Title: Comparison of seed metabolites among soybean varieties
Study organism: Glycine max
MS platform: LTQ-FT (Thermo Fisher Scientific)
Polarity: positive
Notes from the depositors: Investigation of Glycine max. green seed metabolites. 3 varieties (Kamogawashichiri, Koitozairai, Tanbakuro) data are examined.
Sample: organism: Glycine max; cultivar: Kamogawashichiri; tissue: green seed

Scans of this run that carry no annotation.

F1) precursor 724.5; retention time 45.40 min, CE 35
595.5 100
596.6 4
707.3 28

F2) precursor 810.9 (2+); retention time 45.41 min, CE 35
666.5 21
679.8 72
680.4 40
681.0 21
722.6 21
736.4 100
737.1 87
787.9 26
1164.6 37
1165.5 29

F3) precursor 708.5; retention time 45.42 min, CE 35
595.5 100
596.5 41
597.5 18

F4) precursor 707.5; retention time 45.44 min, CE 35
595.5 100
596.5 26

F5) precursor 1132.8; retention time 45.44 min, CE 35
1043.4 5
1101.4 100
1102.6 5

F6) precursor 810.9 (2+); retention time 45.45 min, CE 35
666.1 27
679.8 47
680.5 53
722.4 15
736.4 88
737.1 100
788.2 22
793.6 14
1164.5 27
1165.6 21

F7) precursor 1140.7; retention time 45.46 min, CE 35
1010.6 7
1081.6 100
1082.6 61
1083.6 19
1084.6 5
1121.7 38
1122.7 25
1123.7 8

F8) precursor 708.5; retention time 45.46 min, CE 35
595.6 100
596.6 37
597.5 18

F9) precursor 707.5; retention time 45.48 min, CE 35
317.4 4
595.5 100
596.5 25

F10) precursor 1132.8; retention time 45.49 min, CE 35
1101.5 100
1102.7 5

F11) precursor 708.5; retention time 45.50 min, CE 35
317.3 5
595.5 100
596.5 32
597.6 14

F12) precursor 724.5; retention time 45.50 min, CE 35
595.5 100
596.5 6
707.4 26

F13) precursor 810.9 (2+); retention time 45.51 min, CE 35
666.1 22
680.1 63
681.1 15
722.7 21
736.6 100
737.6 24
788.1 18
1164.6 18
1165.6 12
1221.6 11

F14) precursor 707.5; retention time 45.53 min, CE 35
317.5 4
595.4 100
596.6 24

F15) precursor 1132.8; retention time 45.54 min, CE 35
1043.5 5
1101.4 100
1102.5 5

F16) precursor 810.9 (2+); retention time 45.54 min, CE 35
665.9 9
680.1 67
722.4 9
736.7 100
737.7 24
788.2 18
793.5 9
1065.6 12
1164.6 21
1165.6 10

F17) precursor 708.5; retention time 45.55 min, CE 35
595.5 100
596.5 33
597.5 23

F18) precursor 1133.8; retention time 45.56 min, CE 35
1101.5 100
1102.5 46

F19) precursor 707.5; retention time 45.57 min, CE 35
595.5 100
596.5 24

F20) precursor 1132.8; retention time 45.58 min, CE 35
1101.4 100
1102.6 5

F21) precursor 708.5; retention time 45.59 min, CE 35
317.3 4
595.5 100
596.5 34
597.6 14

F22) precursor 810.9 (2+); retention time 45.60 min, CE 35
666.1 11
680.1 54
681.0 8
722.7 12
736.7 100
737.6 22
788.2 11
1065.6 9
1164.6 17
1165.5 10

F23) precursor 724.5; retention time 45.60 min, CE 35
595.5 100
596.5 4
707.4 23

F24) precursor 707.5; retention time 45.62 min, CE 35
595.4 100
596.6 20

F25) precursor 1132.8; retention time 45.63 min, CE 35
1101.5 100
1102.5 4

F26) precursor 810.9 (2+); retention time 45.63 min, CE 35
666.1 33
679.9 51
680.6 54
722.5 21
736.5 100
737.1 77
788.0 19
1065.5 19
1164.6 30
1165.6 16

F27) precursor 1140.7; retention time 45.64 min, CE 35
1081.7 100
1082.7 45
1083.7 23
1084.8 8
1121.7 34
1122.8 19
1123.7 9

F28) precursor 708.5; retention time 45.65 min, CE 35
595.5 100
596.5 34
597.5 14

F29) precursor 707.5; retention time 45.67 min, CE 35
317.3 4
595.5 100
596.5 25

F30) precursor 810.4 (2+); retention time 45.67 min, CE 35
666.1 14
680.1 56
681.1 15
722.7 15
736.6 100
737.6 19
788.1 19
793.7 11
1164.5 18
1165.6 11

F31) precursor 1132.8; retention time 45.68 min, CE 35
1101.4 100

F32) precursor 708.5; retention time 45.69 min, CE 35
317.3 4
595.5 100
596.5 41
597.5 15

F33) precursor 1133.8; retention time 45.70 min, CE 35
1101.4 100
1102.5 47

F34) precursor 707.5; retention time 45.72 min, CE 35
317.3 5
595.5 100
596.6 24

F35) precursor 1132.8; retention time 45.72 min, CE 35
1043.4 6
1101.5 100
1102.4 6

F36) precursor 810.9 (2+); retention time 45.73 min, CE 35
666.1 16
679.9 36
680.5 33
722.6 11
736.6 100
737.4 22
788.4 15
1164.6 21
1165.6 11
1221.6 10

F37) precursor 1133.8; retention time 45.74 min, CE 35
1101.5 100
1102.5 48

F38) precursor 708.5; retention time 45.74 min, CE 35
317.4 4
595.4 100
596.5 37
597.5 17

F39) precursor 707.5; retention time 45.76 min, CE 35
595.5 100
596.6 17

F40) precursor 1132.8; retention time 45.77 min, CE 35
1043.6 5
1101.4 100
1102.4 7

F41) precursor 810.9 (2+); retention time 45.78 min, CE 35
666.1 18
680.1 62
681.1 15
722.7 15
736.3 16
736.9 100
788.2 13
793.3 9
1164.5 19
1165.6 11

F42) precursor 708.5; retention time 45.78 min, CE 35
595.5 100
596.5 40
597.5 18

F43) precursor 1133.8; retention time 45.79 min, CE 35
1043.5 4
1101.5 100
1102.5 59

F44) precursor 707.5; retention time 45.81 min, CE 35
595.5 100
596.6 20

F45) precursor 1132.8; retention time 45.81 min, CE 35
1043.4 5
1101.4 100
1102.5 5

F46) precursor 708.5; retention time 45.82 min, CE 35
595.5 100
596.5 36
597.5 15

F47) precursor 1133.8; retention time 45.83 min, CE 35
1101.4 100
1102.5 52

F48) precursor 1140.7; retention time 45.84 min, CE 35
1081.6 100
1082.6 50
1083.6 26
1084.7 7
1111.7 4
1121.7 37
1122.7 21
1123.8 7

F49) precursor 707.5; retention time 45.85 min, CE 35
595.5 100
596.6 20

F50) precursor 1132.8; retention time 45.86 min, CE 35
1043.4 5
1101.5 100

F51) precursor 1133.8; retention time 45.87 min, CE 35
1101.5 100
1102.6 46

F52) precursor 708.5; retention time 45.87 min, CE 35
595.4 100
596.5 37
597.5 17

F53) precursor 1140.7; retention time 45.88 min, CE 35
1010.5 4
1011.6 4
1053.7 6
1081.6 100
1082.7 56
1083.7 21
1084.8 7
1121.7 38
1122.7 22
1123.7 8

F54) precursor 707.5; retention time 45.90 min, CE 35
317.1 5
595.5 100
596.6 21

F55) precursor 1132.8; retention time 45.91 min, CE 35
1043.4 4
1101.5 100

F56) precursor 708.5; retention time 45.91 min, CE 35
595.5 100
596.5 36
597.5 18

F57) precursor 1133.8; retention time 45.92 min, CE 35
1101.5 100
1102.5 51

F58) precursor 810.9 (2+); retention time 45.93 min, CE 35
666.0 17
680.1 58
681.1 13
722.6 17
736.7 100
737.6 22
787.9 12
788.6 11
1164.5 17
1165.6 11

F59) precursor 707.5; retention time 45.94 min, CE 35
595.5 100
596.6 23

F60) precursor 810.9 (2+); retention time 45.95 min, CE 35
565.8 35
666.1 47
678.9 23
679.9 71
680.7 63
722.7 30
736.7 100
737.5 27
761.3 51
1164.7 42
